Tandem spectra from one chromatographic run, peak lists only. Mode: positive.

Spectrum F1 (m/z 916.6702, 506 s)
strong (>30%): 858.691
medium (5-30%): 916.671 184.074
weak (<5%): 834.676 857.602

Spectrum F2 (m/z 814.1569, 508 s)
strong (>30%): 795.686 633.634
medium (5-30%): 264.268 265.272 615.624 632.630
weak (<5%): 651.641 282.278 614.615 617.638

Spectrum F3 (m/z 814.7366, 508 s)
strong (>30%): 796.687 634.637
medium (5-30%): 264.268 265.271 633.630 616.627 652.652
weak (<5%): 632.628 795.682 266.275 615.626

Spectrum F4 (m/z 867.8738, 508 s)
strong (>30%): 858.686 859.692
medium (5-30%): 184.073 808.593 684.595
weak (<5%): 195.036 808.662 682.583 662.609 634.646 59.063 616.630 264.266 864.943

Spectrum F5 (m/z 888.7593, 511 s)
strong (>30%): 703.654 830.695 888.764
medium (5-30%): 689.646 184.074 858.690 880.673 853.693
weak (<5%): 694.633 828.514 870.685 265.255 871.678

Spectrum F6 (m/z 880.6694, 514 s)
strong (>30%): 880.671
medium (5-30%): 821.595 686.534 697.607
weak (<5%): 675.623 685.536 217.018 146.982 686.657

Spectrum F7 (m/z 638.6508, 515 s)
strong (>30%): 638.650 603.527
medium (5-30%): 59.064 339.292 337.276
weak (<5%): 263.286 341.311

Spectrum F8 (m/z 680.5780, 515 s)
strong (>30%): 575.500 407.314 680.575 383.314
medium (5-30%): 381.299 409.330 263.237
weak (<5%): 379.282 603.530 663.552 239.236 245.226

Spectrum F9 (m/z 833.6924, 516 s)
strong (>30%): 833.692
medium (5-30%): 816.708 654.661 636.593
weak (<5%): 636.643 653.659 59.064 574.487 184.074 635.584 398.373 634.641 397.364 652.646 654.589 798.673 648.623 426.398

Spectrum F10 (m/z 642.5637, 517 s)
strong (>30%): 642.559 369.301 523.468 607.555
medium (5-30%): 397.329 551.498 537.488 383.316 355.275 343.311 342.299
weak (<5%): 340.288 341.281 341.301 565.517 372.050 584.536 566.068

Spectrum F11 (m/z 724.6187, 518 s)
strong (>30%): 724.610
medium (5-30%): 59.063 706.673 60.068
weak (<5%): 120.963 151.154

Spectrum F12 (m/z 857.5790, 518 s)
strong (>30%): 839.708 677.663 659.648
medium (5-30%): 195.036 292.300 676.656 857.581 678.670 695.677 660.665 293.301
weak (<5%): 840.710 658.643 675.633 647.644 838.703 694.672 661.667

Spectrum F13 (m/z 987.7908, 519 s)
strong (>30%): 987.784 872.703
medium (5-30%): 873.714 927.566 872.744 927.680 970.633 874.707 927.651 894.671 505.351 927.609
weak (<5%): 929.759 927.521 504.340 59.063 836.621 184.070

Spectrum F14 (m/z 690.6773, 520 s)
strong (>30%): 575.527 369.337 690.679 673.560 655.551
medium (5-30%): 287.239 269.226 59.066 361.272 119.085 602.508 575.490 517.360

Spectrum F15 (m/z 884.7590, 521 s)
strong (>30%): 873.708 872.704 874.709 184.074
medium (5-30%): 836.615 835.615 712.625 711.622 687.626
weak (<5%): 837.624 339.289 713.629 690.641 423.383 689.634

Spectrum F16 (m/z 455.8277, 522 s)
strong (>30%): 321.212 455.829
medium (5-30%): 407.324 339.224 163.016 339.206
weak (<5%): 86.098 162.952

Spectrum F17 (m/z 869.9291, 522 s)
strong (>30%): 866.665 184.073 865.704 866.718
medium (5-30%): 684.593 848.700 846.676 834.719 686.609 849.692 407.312 208.000 810.586 852.688

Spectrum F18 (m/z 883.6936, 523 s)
strong (>30%): 872.706
medium (5-30%): 835.614 883.695 184.074 711.623
weak (<5%): 873.706 874.716 689.638

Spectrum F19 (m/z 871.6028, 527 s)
strong (>30%): 195.036 871.602 184.073 686.612
medium (5-30%): 689.639 690.646 691.669 590.452 709.687 868.606 868.689
weak (<5%): 116.969 869.671 846.676 504.346 869.614 685.598 185.077

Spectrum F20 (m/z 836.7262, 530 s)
strong (>30%): 689.635 547.471 801.691 573.485
medium (5-30%): 521.454 575.500 651.531 549.490 819.697 603.531 545.447 519.436 793.624 577.513 695.655 833.983 603.511 687.440

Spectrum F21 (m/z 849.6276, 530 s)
strong (>30%): 849.639 689.643
medium (5-30%): 664.613 825.544 684.315
weak (<5%): 814.699 575.482 524.408 664.635 663.620 727.358 457.202 814.720 576.485 217.024 59.062 598.221 836.694

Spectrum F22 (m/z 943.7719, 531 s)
strong (>30%): 943.762
medium (5-30%): 883.578 840.538
weak (<5%): 689.647 883.625 472.176 59.064 908.729 760.558 885.718 459.189 749.608 840.581 830.660 867.693 875.631 926.746 894.695

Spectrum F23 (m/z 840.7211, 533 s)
strong (>30%): 822.712 840.722 660.661
medium (5-30%): 264.268 642.651 678.672
weak (<5%): 644.663

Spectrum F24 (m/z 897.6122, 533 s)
strong (>30%): 897.624 195.036 886.719
medium (5-30%): 862.704 894.684 838.613 849.618
weak (<5%): 184.076 725.634 690.649 810.604 712.615 207.995 116.967 573.500 615.505 895.678 880.718

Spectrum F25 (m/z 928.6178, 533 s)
strong (>30%): 868.606
medium (5-30%): 928.620 629.479 825.562 601.519 631.491 784.618 870.705 911.708
weak (<5%): 911.742 877.712 611.459 798.640 783.630 886.601 59.064 599.495 603.522

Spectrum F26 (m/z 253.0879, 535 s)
strong (>30%): 195.038 116.969 59.064
weak (<5%): 134.979 152.989 114.953 88.938

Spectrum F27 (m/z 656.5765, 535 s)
strong (>30%): 656.574 383.314 551.502
medium (5-30%): 355.282 579.535
weak (<5%): 239.236 369.300 591.368

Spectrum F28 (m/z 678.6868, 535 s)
strong (>30%): 678.681
medium (5-30%): 59.065 661.582 661.609 293.303 264.269 391.311 660.653
weak (<5%): 184.067 123.115 661.660 629.515 135.114

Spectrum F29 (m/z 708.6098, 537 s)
strong (>30%): 409.330 603.532 708.608
medium (5-30%): 575.501 435.345 411.346 265.253
weak (<5%): 691.582 437.360

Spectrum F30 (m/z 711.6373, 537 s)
strong (>30%): 606.546 411.337 410.333 412.340 409.329 605.543
medium (5-30%): 603.531 578.513 604.525 694.608 575.502 437.352 413.353 694.581
weak (<5%): 265.254 436.358 414.354 577.521

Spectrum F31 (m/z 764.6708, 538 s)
strong (>30%): 764.669
medium (5-30%): 579.540 100.114 310.313 747.576 579.496 311.297 184.068
weak (<5%): 59.065 74.100 623.492 73.079

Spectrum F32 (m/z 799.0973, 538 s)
strong (>30%): 411.045 217.018
medium (5-30%): 605.072 799.101 780.669
weak (<5%): 393.043 587.066 713.571 618.615 716.568 264.269 525.416

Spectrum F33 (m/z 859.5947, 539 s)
strong (>30%): 195.036 184.074
medium (5-30%): 842.699 842.734 680.683 662.678 674.615 560.434 562.462 588.468 718.669 548.473 602.513 824.685 614.480 116.969
weak (<5%): 586.466 185.076

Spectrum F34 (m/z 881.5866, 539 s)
strong (>30%): 687.544 881.581
medium (5-30%): 217.016 552.505
weak (<5%): 607.466 604.542 551.499 822.612 740.656 687.595 606.479 294.212 740.681 687.498

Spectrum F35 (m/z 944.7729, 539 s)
strong (>30%): 886.719 944.769
medium (5-30%): 253.088 184.073
weak (<5%): 254.092 195.036

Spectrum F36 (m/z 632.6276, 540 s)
strong (>30%): 632.628
medium (5-30%): 264.268 614.621 282.279
weak (<5%): 602.615 252.269 294.214 236.237 368.400 602.648

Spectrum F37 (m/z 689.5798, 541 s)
strong (>30%): 689.571
medium (5-30%): 59.064 672.601 259.072
weak (<5%): 489.129 489.513 217.015 95.083

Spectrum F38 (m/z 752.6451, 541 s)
strong (>30%): 752.646
medium (5-30%): 59.063 709.515 611.535
weak (<5%): 60.065 563.537 711.367 603.527 577.508 717.582 711.390 589.552 709.488 307.295 61.071 549.494

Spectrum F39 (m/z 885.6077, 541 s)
strong (>30%): 195.036 885.607
medium (5-30%): 868.704 613.485 574.485 588.468 573.476
weak (<5%): 116.970 586.457 614.493 614.474 587.459 850.672 576.492 867.706 867.747 575.513 611.463

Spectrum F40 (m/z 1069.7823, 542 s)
strong (>30%): 1069.783 1052.753 988.789
medium (5-30%): 871.733 615.494 577.515 589.481 875.724 970.778
weak (<5%): 853.725 874.724 116.054 855.741 771.635 277.216 747.602 599.495 491.373

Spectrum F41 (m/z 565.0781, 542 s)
strong (>30%): 371.053
medium (5-30%): 195.036 329.006 565.078 310.996
weak (<5%): 353.038 268.948

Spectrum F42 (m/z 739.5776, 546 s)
strong (>30%): 739.576
medium (5-30%): 59.063
weak (<5%): 60.064 435.346 459.330 657.646 601.511 623.495 545.505 737.585

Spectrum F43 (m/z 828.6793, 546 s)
strong (>30%): 828.687 810.677
medium (5-30%): 195.036 648.629 630.618 687.633
weak (<5%): 618.624 768.528 741.461 666.624 632.646 630.581 116.969 134.996 640.488 264.270 577.508 811.664

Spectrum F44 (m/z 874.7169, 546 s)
strong (>30%): 874.714 689.639
medium (5-30%): 195.036 184.074
weak (<5%): 196.039 839.701

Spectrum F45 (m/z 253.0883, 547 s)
strong (>30%): 195.036 116.968 59.064
medium (5-30%): 253.090 134.978
weak (<5%): 88.938 152.988 114.952

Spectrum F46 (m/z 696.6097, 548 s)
strong (>30%): 577.516 696.608 423.345 397.330
weak (<5%): 591.529 395.314 409.329 265.251 605.543

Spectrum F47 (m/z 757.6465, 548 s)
strong (>30%): 757.642
medium (5-30%): 577.510 423.341 397.329 59.064
weak (<5%): 739.648 577.559 739.596 675.589 576.571 195.032 411.367

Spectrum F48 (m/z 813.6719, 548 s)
strong (>30%): 813.673
medium (5-30%): 184.073 795.687 633.655
weak (<5%): 265.270 633.622 522.456 811.070 264.273 628.524 524.474 59.063 615.614 651.647 552.500 728.588 606.547 795.633

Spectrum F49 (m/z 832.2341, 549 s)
strong (>30%): 832.236
medium (5-30%): 355.070 281.048 600.503 690.645 503.108 429.088 602.517 601.512 599.514 602.541
weak (<5%): 299.061 341.018 572.481 221.083 415.051 577.128 576.515

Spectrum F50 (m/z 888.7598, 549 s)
strong (>30%): 853.722 888.755
medium (5-30%): 575.498 601.516 571.468 871.728 573.484 597.485 615.492 589.479 591.493 617.507 835.711
weak (<5%): 603.530 599.500 577.510

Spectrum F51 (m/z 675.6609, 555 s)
strong (>30%): 640.624 360.351
medium (5-30%): 675.664
weak (<5%): 658.638

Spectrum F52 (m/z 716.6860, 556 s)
strong (>30%): 716.687 59.064
weak (<5%): 600.500 578.517 438.363 460.344 601.519 433.329 437.358 459.347

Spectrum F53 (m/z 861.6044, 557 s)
strong (>30%): 532.491 195.036 676.629 531.990 588.471 844.709 826.701
medium (5-30%): 587.464 590.480 531.484 602.521 589.478 564.465 550.499 575.503 576.510 548.482 562.453

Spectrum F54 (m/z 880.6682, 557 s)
strong (>30%): 845.738 589.494 577.518 551.508
medium (5-30%): 588.516 579.518 837.640 591.522 844.747 863.673 562.492 845.783 680.620 563.489 827.745 576.503 573.498 601.519

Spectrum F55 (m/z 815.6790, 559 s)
strong (>30%): 815.684
medium (5-30%): 755.596 184.071 756.591
weak (<5%): 798.628 780.539 797.667 640.625 774.577 757.615 755.542 695.568 602.524 696.602 798.665 780.680 337.246 755.644

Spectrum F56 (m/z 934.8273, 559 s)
strong (>30%): 899.756 635.515 605.543 617.505 603.529 883.755 633.496
medium (5-30%): 615.492 917.756 616.501 604.532 881.744 634.504 632.498 601.510 493.387 607.549 533.415

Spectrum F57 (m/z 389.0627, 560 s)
strong (>30%): 195.037 116.969
medium (5-30%): 371.056 389.061
weak (<5%): 134.978 329.010

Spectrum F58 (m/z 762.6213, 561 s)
strong (>30%): 465.392 491.407 573.484 680.616 601.515 463.376
medium (5-30%): 745.623 547.469 575.500 545.455 519.439 517.423 263.237
weak (<5%): 493.418 489.392 702.588 727.611 245.225

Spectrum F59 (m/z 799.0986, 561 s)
strong (>30%): 411.045 217.018 605.075
medium (5-30%): 799.098
weak (<5%): 587.077 393.028 525.497

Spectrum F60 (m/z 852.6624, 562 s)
strong (>30%): 195.036 852.666
medium (5-30%): 577.516 658.646 561.485 563.499 535.470 817.716 551.500 116.968
weak (<5%): 553.451 575.503 835.639 217.020 578.499 835.676 313.281 553.436

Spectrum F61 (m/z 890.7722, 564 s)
strong (>30%): 890.770 855.737 577.514
medium (5-30%): 617.506 591.490 573.483 603.530 873.740 599.499 601.514 575.499 837.726 616.498 590.483 593.502 576.502
weak (<5%): 592.499 619.518

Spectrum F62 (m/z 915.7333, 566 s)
strong (>30%): 616.497 898.749 618.512 602.518 615.495 617.509 601.515
medium (5-30%): 604.532 600.505 603.531
weak (<5%): 577.517 599.501 575.497 880.737 620.529 279.231 718.672

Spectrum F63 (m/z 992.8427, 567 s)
strong (>30%): 992.833 974.830
medium (5-30%): 548.539 264.268
weak (<5%): 530.528 574.546 576.565 566.548 932.549 427.301

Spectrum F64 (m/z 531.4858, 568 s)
strong (>30%): 531.486
medium (5-30%): 237.083 195.036
weak (<5%): 123.119 337.140 494.945 429.043 337.040 529.760 81.074 279.087 95.085 295.145 69.073

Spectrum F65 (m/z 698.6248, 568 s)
strong (>30%): 698.623 397.331 579.531 425.361
weak (<5%): 411.344 593.555 239.243 663.614 383.312 383.339 57.071

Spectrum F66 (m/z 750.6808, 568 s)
strong (>30%): 575.500 477.392 453.392 451.377
medium (5-30%): 631.561 479.406 423.346 561.486 491.409 603.533 733.629 533.455 465.389 505.424 507.435 547.462
weak (<5%): 493.423 732.730

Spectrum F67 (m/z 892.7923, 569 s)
strong (>30%): 575.500 857.752 601.516 603.530 892.785 577.515
medium (5-30%): 875.760 839.742 619.520
weak (<5%): 593.506 573.484 339.288

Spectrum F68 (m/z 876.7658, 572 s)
strong (>30%): 876.758
medium (5-30%): 603.514 577.477 691.647 859.738 794.627 577.518 690.640 589.479
weak (<5%): 575.494 602.518 591.495 841.730 617.518 563.501 561.493 605.511 589.515

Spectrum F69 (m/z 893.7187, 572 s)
strong (>30%): 893.714
medium (5-30%): 858.756 576.503 604.534 602.517 578.516 575.499 603.531 876.764 601.514 577.514
weak (<5%): 574.489 840.745 620.525 593.504 573.483 619.514 637.477

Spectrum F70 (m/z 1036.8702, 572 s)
strong (>30%): 1018.857 1036.862
medium (5-30%): 574.554 592.561
weak (<5%): 264.268 620.591

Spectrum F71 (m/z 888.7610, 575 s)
strong (>30%): 888.758 615.495
medium (5-30%): 871.734 575.499 577.516 589.479 853.722 591.495 617.510 603.529
weak (<5%): 597.484 601.515 571.469 573.485 277.215 259.204 703.658 279.231

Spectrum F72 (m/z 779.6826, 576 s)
strong (>30%): 779.678
medium (5-30%): 59.064 744.617
weak (<5%): 762.625 769.630 474.322 492.352 726.601 491.338 777.183 492.323 490.308 480.417 473.317 578.502 222.044 576.515 743.645

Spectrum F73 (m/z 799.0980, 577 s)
strong (>30%): 411.046 217.018 605.076
medium (5-30%): 799.089
weak (<5%): 227.051 587.059 781.641 523.475

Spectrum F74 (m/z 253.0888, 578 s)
strong (>30%): 195.037 116.968 59.063
medium (5-30%): 253.090 134.979
weak (<5%): 152.988 88.938 114.953

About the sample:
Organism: Mus musculus
Run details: material: Sciatic Nerve; genotype: db/db diabetic; health: diabetic; method: positive ion mode
Data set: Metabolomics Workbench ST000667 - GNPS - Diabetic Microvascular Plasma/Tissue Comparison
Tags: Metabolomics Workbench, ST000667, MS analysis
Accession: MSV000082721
